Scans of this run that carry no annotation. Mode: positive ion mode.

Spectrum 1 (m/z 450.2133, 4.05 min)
111.0424,"0.05"
113.0581,"0.04"
127.0732,"0.04"
137.0587,"0.04"
155.0684,"0.12"
227.1244,"0.03"
389.1774,"0.04"
433.2054,"1.00"
434.2084,"0.19"
435.2087,"0.06"

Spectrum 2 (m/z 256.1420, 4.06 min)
105.0323,"0.22"
106.0364,"0.03"
117.0897,"0.10"
123.0426,"0.03"
145.0688,"0.03"
163.0742,"1.00"
164.0779,"0.11"
178.9975,"0.03"
197.0106,"0.03"
239.1239,"0.04"

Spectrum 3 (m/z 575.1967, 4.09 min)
210.1362,"0.06"
261.1075,"0.71"
262.1097,"0.07"
263.1410,"0.07"
337.1027,"1.00"
338.1054,"0.18"
365.1285,"0.24"
397.7230,"0.06"
442.6546,"0.06"
505.2865,"0.06"

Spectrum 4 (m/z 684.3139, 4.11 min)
155.0689,"0.21"
173.0807,"0.22"
261.1319,"0.09"
353.2271,"1.00"
354.2300,"0.29"
433.2065,"0.31"
434.2076,"0.15"
561.2545,"0.09"
649.3009,"0.30"
667.3122,"0.09"

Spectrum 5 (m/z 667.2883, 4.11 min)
111.0430,"0.27"
155.0684,"0.68"
173.0773,"0.25"
217.1033,"0.49"
323.1676,"0.31"
353.2266,"0.39"
433.2030,"0.72"
434.2086,"0.30"
649.3048,"1.00"
650.3016,"0.26"

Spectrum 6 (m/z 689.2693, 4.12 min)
163.0750,"1.00"
179.0093,"0.35"
295.2282,"0.60"
333.1686,"0.48"
351.2101,"0.77"
365.1407,"0.57"
369.1909,"0.40"
473.5782,"0.39"
559.9244,"0.37"
601.2651,"0.40"

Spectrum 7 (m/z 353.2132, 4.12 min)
145.0651,"0.36"
147.1148,"0.33"
151.0376,"0.30"
151.0985,"0.33"
200.1055,"0.32"
213.1210,"0.32"
225.1125,"0.36"
231.1058,"0.37"
256.1148,"0.32"
351.2141,"1.00"

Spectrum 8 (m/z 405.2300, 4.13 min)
171.0999,"0.15"
189.1084,"0.24"
201.1105,"0.16"
217.1417,"0.30"
227.1265,"0.23"
245.1370,"0.13"
369.2272,"0.18"
387.2359,"1.00"
388.2386,"0.40"
389.2449,"0.14"

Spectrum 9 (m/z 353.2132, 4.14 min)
141.1150,"0.21"
147.1149,"0.22"
175.1073,"0.20"
189.1179,"0.26"
275.1982,"0.24"
277.2223,"0.28"
307.1785,"0.22"
323.0947,"0.30"
333.1650,"0.21"
351.2128,"1.00"

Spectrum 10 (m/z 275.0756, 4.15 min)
107.0856,"0.26"
121.0706,"0.27"
127.0716,"0.25"
149.0941,"0.24"
205.1999,"0.27"
206.0637,"0.31"
231.2057,"0.27"
232.0680,"0.27"
233.0807,"0.33"
257.2458,"1.00"

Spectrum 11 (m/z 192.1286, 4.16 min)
105.0307,"0.13"
105.0666,"0.14"
119.0483,"1.00"
120.0496,"0.22"
138.0427,"0.08"
146.0509,"0.08"
155.1098,"0.13"
169.0542,"0.09"
170.8971,"0.09"
185.0966,"0.12"

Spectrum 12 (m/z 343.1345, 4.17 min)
105.0325,"0.42"
119.0880,"0.05"
123.0420,"0.05"
144.0921,"0.05"
158.1039,"0.05"
163.0732,"1.00"
164.0764,"0.19"
217.1158,"0.05"
309.2027,"0.07"
324.6545,"0.05"

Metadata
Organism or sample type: Homo sapiens
Mass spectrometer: maXis
Study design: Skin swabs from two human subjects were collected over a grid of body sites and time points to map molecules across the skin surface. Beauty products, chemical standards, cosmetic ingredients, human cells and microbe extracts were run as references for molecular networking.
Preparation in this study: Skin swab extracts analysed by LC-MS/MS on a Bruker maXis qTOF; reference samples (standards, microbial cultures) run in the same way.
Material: skin swab
Dataset: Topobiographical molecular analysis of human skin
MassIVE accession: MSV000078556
